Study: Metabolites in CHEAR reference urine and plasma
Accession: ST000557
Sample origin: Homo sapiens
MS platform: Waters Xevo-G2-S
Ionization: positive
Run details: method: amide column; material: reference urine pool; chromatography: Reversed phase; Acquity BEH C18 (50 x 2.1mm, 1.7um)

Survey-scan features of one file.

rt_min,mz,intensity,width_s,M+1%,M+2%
4.04,360.999,3.3e2,9,-,-
4.06,269.124,1.3e3,11,-,-
4.06,750.517,4.0e2,11,-,-
4.06,463.298,3.7e2,11,-,-
4.08,367.149,1.2e3,9,-,-
4.08,210.930,8.4e2,11,-,-
4.08,213.053,7.4e2,18,-,-
4.08,265.114,6.6e2,7,-,-
4.08,234.087,4.9e2,7,-,-
4.08,639.413,3.6e2,7,-,-
4.09,305.159,1.4e3,27,-,-
4.09,257.014,9.0e2,4,-,-
4.09,177.025,5.8e2,7,-,-
4.09,393.212,5.2e2,17,-,-
4.09,210.944,4.6e2,10,-,-
4.11,237.002,1.0e3,8,-,-
4.11,164.938,9.3e2,7,-,-
4.11,379.082,6.4e2,5,-,-
4.11,401.070,4.6e2,10,-,-
4.11,655.026,4.5e2,6,-,-
4.11,144.974,4.4e2,4,-,-
4.11,556.291,2.6e2,10,-,-
4.13,180.905,1.2e3,8,-,-
4.13,469.097,4.2e2,6,-,-
4.13,217.089,3.4e2,7,-,-
4.13,437.220,3.2e2,10,-,-
4.14,262.896,1.1e3,8,-,-
4.14,300.862,6.0e2,16,-,-
4.14,655.376,5.2e2,8,-,-
4.14,378.937,5.1e2,9,-,-
4.14,136.048,4.9e2,10,-,-
4.14,507.328,4.5e2,27,-,-
4.14,274.092,3.6e2,7,-,-
4.14,282.130,3.1e2,6,-,-
4.16,235.093,1.4e3,9,-,-
4.16,190.121,1.4e3,9,-,-
4.16,749.516,1.2e3,16,-,-
4.16,349.180,1.0e3,7,-,-
4.16,697.223,6.1e2,5,-,-
4.16,131.165,5.8e2,19,-,-
4.16,447.284,4.9e2,14,-,-
4.16,657.020,4.3e2,6,-,-
4.16,382.878,4.1e2,6,-,-
4.16,306.158,2.5e2,9,-,-
4.18,212.098,8.8e2,5,-,-
4.18,278.881,7.9e2,7,-,-
4.18,337.107,6.4e2,26,-,-
4.18,252.971,6.2e2,11,-,-
4.18,390.085,4.9e2,5,-,-
4.19,174.093,1.4e3,17,-,-
4.19,155.082,1.3e3,7,-,-
4.19,252.072,1.1e3,8,-,-
4.19,365.095,7.1e2,9,-,-
4.19,130.112,5.7e2,17,-,-
4.19,437.237,4.3e2,11,-,-
4.19,278.894,4.1e2,6,-,-
4.19,196.877,3.4e2,12,-,-
4.19,214.132,3.2e2,8,-,-
4.21,713.102,6.7e2,14,-,-
4.21,485.056,4.2e2,6,-,-
4.21,274.051,4.2e2,4,-,-
4.21,409.196,3.8e2,11,-,-
4.23,142.952,1.0e3,10,-,-
4.23,320.109,9.5e2,8,-,-
4.23,131.161,9.3e2,16,-,-
4.23,137.070,9.2e2,5,-,-
4.23,229.161,6.9e2,11,-,-
4.23,271.059,6.9e2,10,-,-
4.23,172.077,6.1e2,4,-,-
4.23,321.133,4.9e2,13,-,-
4.23,289.093,4.4e2,8,-,-
4.23,699.407,3.5e2,17,-,-
4.24,375.260,9.9e2,16,-,-
4.24,177.099,8.5e2,12,-,-
4.24,365.142,6.9e2,7,-,-
4.24,314.088,6.0e2,9,-,-
4.24,286.136,5.4e2,9,-,-
4.24,158.065,5.1e2,8,-,-
4.24,567.329,5.1e2,7,-,-
4.24,342.088,4.7e2,6,-,-
4.24,552.173,4.5e2,7,-,-
4.24,473.102,4.4e2,8,-,-
4.24,655.387,3.9e2,10,-,-
4.24,133.059,3.4e2,18,-,-
4.24,204.097,2.6e2,6,-,-
4.26,527.153,1.3e3,13,-,-
4.26,198.086,9.3e2,9,-,-
4.26,249.085,8.5e2,12,-,-
4.26,471.109,7.2e2,11,-,-
4.26,125.072,7.1e2,4,-,-
4.26,245.120,6.5e2,11,-,-
4.26,655.017,5.8e2,6,-,-
4.26,182.987,5.4e2,25,-,-
4.26,111.058,5.4e2,10,-,-
4.26,110.022,4.4e2,9,-,-
4.26,245.100,4.0e2,10,-,-
4.26,485.066,3.6e2,9,-,-
4.26,546.415,3.0e2,11,-,-
4.26,164.093,2.6e2,6,-,-
4.28,417.034,1.2e3,8,-,-
4.28,148.096,7.9e2,17,-,-
4.28,453.211,5.7e2,8,-,-
4.28,714.091,5.5e2,13,-,-
4.28,320.137,5.4e2,6,-,-
4.28,305.074,4.1e2,7,-,-
4.28,246.110,4.0e2,7,-,-
4.28,713.119,4.0e2,21,-,-
4.28,712.115,2.5e2,10,-,-
4.30,146.986,7.9e2,10,-,-
4.30,375.253,7.8e2,6,-,-
4.30,289.105,5.5e2,11,-,-
4.30,321.120,5.0e2,8,-,-
4.30,361.007,3.9e2,16,-,-
4.30,267.120,3.9e2,9,-,-
4.30,94.067,3.5e2,25,-,-
4.30,180.911,3.4e2,9,-,-
4.30,156.076,3.2e2,8,-,-
4.31,261.096,7.8e2,9,-,-
4.31,359.984,7.8e2,21,-,-
4.31,361.107,6.7e2,9,-,-
4.31,74.096,6.2e2,20,-,-
4.31,634.456,5.5e2,16,-,-
4.31,146.085,5.0e2,7,-,-
4.31,393.194,4.5e2,10,-,-
4.31,283.108,4.5e2,10,-,-
4.31,416.029,4.2e2,7,-,-
4.31,678.471,4.1e2,8,-,-
4.31,208.117,3.5e2,8,-,-
4.31,308.117,3.5e2,5,-,-
4.33,111.055,1.1e3,32,-,-
4.33,212.115,1.0e3,10,-,-
4.33,439.149,7.7e2,7,-,-
4.33,133.063,7.4e2,37,-,-
4.33,365.166,6.2e2,5,-,-
4.33,767.158,5.6e2,10,-,-
4.33,141.073,4.5e2,13,-,-
4.33,552.202,3.7e2,10,-,-
4.33,125.078,3.5e2,10,-,-
4.33,229.119,3.1e2,5,-,-
4.33,195.116,2.6e2,8,-,-
4.33,355.114,2.5e2,7,-,-
4.35,141.065,1.3e3,16,-,-
4.35,174.084,1.1e3,8,-,-
4.35,258.121,7.9e2,8,-,-
4.35,244.113,6.7e2,8,-,-
4.35,676.234,5.4e2,7,-,-
4.35,281.076,5.1e2,6,-,-
4.35,274.053,3.9e2,5,-,-
4.35,237.000,3.6e2,17,-,-
4.35,222.113,3.4e2,8,-,-
4.37,187.071,1.4e3,20,-,-
4.37,160.096,8.8e2,35,-,-
4.37,178.105,7.8e2,10,-,-
4.37,245.106,7.5e2,11,-,-
4.37,245.124,6.9e2,14,-,-
4.37,251.124,6.5e2,8,-,-
4.37,194.116,5.9e2,21,-,-
4.37,243.046,5.6e2,7,-,-
4.37,675.212,5.2e2,6,-,-
4.37,310.117,5.1e2,10,-,-
4.37,367.114,3.5e2,4,-,-
4.38,146.081,1.3e3,20,-,-
4.38,189.088,1.3e3,4,-,-
4.38,447.108,1.1e3,9,-,-
4.38,266.131,1.0e3,11,-,-
4.38,568.162,7.3e2,8,-,-
4.38,145.096,6.0e2,9,-,-
4.38,252.966,5.9e2,5,-,-
4.38,292.120,4.9e2,5,-,-
4.38,476.312,3.6e2,13,-,-
4.38,178.115,3.4e2,11,-,-
4.40,353.118,9.5e2,19,-,-
4.40,409.182,8.7e2,23,-,-
4.40,148.099,7.6e2,12,-,-
4.40,239.152,6.6e2,14,-,-
4.40,713.184,5.8e2,9,-,-
4.40,321.143,5.8e2,6,-,-
4.40,278.877,4.6e2,8,-,-
4.40,242.285,4.4e2,16,-,-
4.40,129.060,4.3e2,7,-,-
4.40,269.122,4.1e2,10,-,-
4.40,232.120,4.0e2,7,-,-
4.40,305.174,3.8e2,8,-,-
4.40,355.121,3.4e2,12,-,-
4.42,232.130,1.4e3,7,-,-
4.42,300.081,1.0e3,9,-,-
4.42,160.100,9.8e2,17,-,-
4.42,713.196,9.2e2,13,-,-
4.42,176.092,7.9e2,23,-,-
4.42,125.071,7.4e2,21,-,-
4.42,657.239,6.0e2,8,-,-
4.42,142.947,5.5e2,9,-,-
4.42,300.062,4.8e2,7,-,-
4.42,712.099,4.6e2,5,-,-
4.42,194.121,3.8e2,8,-,-
4.44,713.208,1.0e3,14,-,-
4.44,141.068,9.5e2,11,-,-
4.44,416.045,8.2e2,8,-,-
4.44,118.064,6.8e2,14,-,-
4.44,262.121,6.3e2,12,-,-
